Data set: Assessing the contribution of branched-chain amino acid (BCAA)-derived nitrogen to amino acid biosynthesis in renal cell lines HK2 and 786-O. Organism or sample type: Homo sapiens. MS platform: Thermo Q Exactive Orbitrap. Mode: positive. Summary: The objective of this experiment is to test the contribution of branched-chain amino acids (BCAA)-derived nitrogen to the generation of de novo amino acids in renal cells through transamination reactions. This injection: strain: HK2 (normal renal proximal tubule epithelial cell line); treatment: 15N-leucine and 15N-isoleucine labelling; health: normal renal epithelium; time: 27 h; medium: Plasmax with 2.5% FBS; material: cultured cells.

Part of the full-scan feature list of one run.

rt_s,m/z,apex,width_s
1059,452.813,2.2e5,9
1059,617.819,1.5e5,5
1059,504.810,9.8e4,6
1060,710.819,8.8e5,13
1060,144.920,5.8e5,6
1060,458.873,5.8e5,13
1060,584.756,5.4e5,10
1060,98.984,4.2e5,17
1060,646.756,3.5e5,10
1060,668.738,3.5e5,10
1060,708.756,2.8e5,9
1060,730.738,2.5e5,8
1060,464.818,2.3e5,6
1060,714.737,1.3e5,7
1060,234.952,1.0e5,12
1062,478.792,1.2e6,10
1062,624.774,4.9e5,9
1062,748.774,4.1e5,13
1062,314.889,2.7e5,9
1062,414.819,2.4e5,10
1062,480.791,2.2e5,6
1062,624.749,2.1e5,8
1062,600.730,2.1e5,6
1062,242.878,2.1e5,13
1062,430.821,2.0e5,13
1062,138.919,1.6e5,6
1062,286.873,1.4e5,11
1062,463.822,1.3e5,13
1063,496.829,9.2e5,11
1063,456.811,8.3e5,13
1063,664.793,7.9e5,11
1063,518.811,7.1e5,11
1063,686.775,6.4e5,9
1063,602.793,6.3e5,11
1063,518.785,5.9e5,10
1063,374.891,5.4e5,17
1063,290.909,4.7e5,17
1063,540.793,4.6e5,11
1063,726.792,3.5e5,11
1063,398.845,3.4e5,12
1063,562.775,3.3e5,11
1063,680.767,3.2e5,9
1063,390.829,3.0e5,13
1063,472.785,2.1e5,10
1063,544.855,2.1e5,10
1063,534.759,2.1e5,11
1063,578.746,2.0e5,11
1063,226.910,1.7e5,11
1063,442.835,1.7e5,9
1063,560.828,1.6e5,11
1063,666.791,1.6e5,5
1063,128.995,1.3e5,9
1063,218.185,1.2e5,6
1064,328.865,1.2e6,13
1064,434.829,1.0e6,11
1064,580.811,9.2e5,11
1064,374.826,3.5e5,13
1064,240.886,3.1e5,15
1064,618.766,2.9e5,9
1064,428.821,2.7e5,12
1064,122.945,2.4e5,19
1064,230.907,1.8e5,12
1064,724.730,1.6e5,8
1064,582.809,1.5e5,14
1064,340.832,1.1e5,17
1066,558.829,1.1e6,13
1066,412.847,1.0e6,13
1066,202.891,6.3e5,14
1066,144.933,5.8e5,10
1066,244.883,5.2e5,13
1066,388.802,4.8e5,13
1066,80.953,4.4e5,18
1066,428.795,4.1e5,10
1066,642.810,3.4e5,15
1066,494.766,3.3e5,11
1066,96.927,3.3e5,18
1066,596.785,3.2e5,9
1066,574.803,3.2e5,11
1066,346.849,2.9e5,9
1066,474.847,2.3e5,13
1066,534.784,2.2e5,11
1066,330.863,2.0e5,15
1066,270.899,1.9e5,18
1066,324.829,1.9e5,6
1066,313.894,1.9e5,13
1066,482.853,1.9e5,17
1066,390.865,1.6e5,9
1066,306.883,1.5e5,11
1066,430.793,1.5e5,5
1066,556.766,1.4e5,9
1066,258.887,1.4e5,15
1066,390.800,1.3e5,7
1066,520.810,1.3e5,9
1066,144.911,1.3e5,15
1066,199.093,1.1e5,37
1066,684.712,1.1e5,7
1067,282.838,1.3e6,13
1067,322.831,8.5e5,12
1067,284.875,7.6e5,14
1067,366.821,5.0e5,10
1067,228.006,4.7e5,52
1067,324.859,3.1e5,17
1067,344.839,2.8e5,10
1067,450.803,2.4e5,9
1067,512.803,2.3e5,12
1067,144.935,1.9e5,11
1067,702.748,1.9e5,7
1067,640.748,1.5e5,10
1067,338.805,1.3e5,9
1067,218.865,1.1e5,14
1067,164.897,9.4e4,9
1068,284.866,4.7e5,20
1068,216.867,4.6e5,13
1068,284.837,2.9e5,13
1068,260.857,1.7e5,14
1068,368.818,1.5e5,8
1068,243.119,1.3e5,40
1068,202.885,1.2e5,14
1068,185.953,9.8e4,14
1068,261.130,9.7e4,23
1069,176.875,1.3e6,15
1069,364.963,5.4e5,25
1069,173.078,1.7e5,43
1069,300.840,1.6e5,14
1069,298.813,1.3e5,9
1071,178.902,3.7e5,18
1071,178.873,2.9e5,15
1071,180.903,2.3e5,20
1071,368.957,2.0e5,29
1071,234.869,1.7e5,13
1071,257.135,1.3e5,60
1071,255.062,1.1e5,17
1072,218.895,7.6e5,20
1072,98.984,6.3e5,11
1072,156.945,1.0e5,17
1073,219.929,1.7e5,14
1073,245.978,1.3e5,19
1073,421.172,1.1e5,23
1073,120.972,9.8e4,52
1075,198.922,2.7e5,24
1075,288.006,1.2e5,20
1075,326.208,1.1e5,76
1076,366.960,5.2e5,28
1077,243.980,7.4e5,23
1077,710.787,1.1e5,8
1077,177.976,1.1e5,41
1078,137.070,4.1e5,5
1078,277.094,4.1e5,38
1078,218.186,1.3e5,39
1078,122.006,9.5e4,50
1081,252.048,3.8e5,73
1081,332.161,2.0e5,38
1082,232.040,5.7e5,86
1085,98.984,8.6e5,13
1086,182.948,1.1e5,52
1087,89.107,3.4e5,83
1087,96.957,3.4e5,87
1091,272.032,1.8e5,61
1094,388.226,1.3e5,103
1095,706.935,1.1e5,10
1096,137.983,6.0e5,71
1101,618.445,1.1e5,18
1104,203.222,2.2e5,205
1104,710.074,1.4e5,9
1105,546.792,9.8e4,60
1113,147.168,6.4e5,210
1114,707.077,1.1e5,10
1118,158.165,3.8e5,73
1122,136.075,1.0e6,65
1122,129.138,9.2e5,61
1127,137.071,6.3e5,5
1128,710.360,1.1e5,48
1129,143.010,1.0e5,94
1131,166.064,1.2e5,177
1136,619.069,1.4e5,9
1137,199.179,9.8e4,129
1139,98.984,9.1e5,54
1140,184.073,2.8e5,150
1140,122.547,1.9e5,5
1140,146.081,1.2e5,265
1140,414.848,1.1e5,75
1143,173.080,1.1e5,38
1144,98.984,8.6e5,5
1145,709.789,1.3e5,19
1145,308.090,9.7e4,109
1146,710.218,1.5e5,25
1149,98.984,8.9e5,12
1151,710.501,1.7e5,8
1157,135.101,1.3e6,43
1159,618.819,1.1e5,24
1160,98.984,8.1e5,9
1160,710.644,1.1e5,28
1160,618.570,1.1e5,10
1160,165.067,1.0e5,57
1162,160.180,2.3e5,206
1162,215.163,1.7e5,230
1162,125.038,1.3e5,65
1163,710.787,1.4e5,30
1163,710.930,1.1e5,17
1170,181.028,1.3e5,191
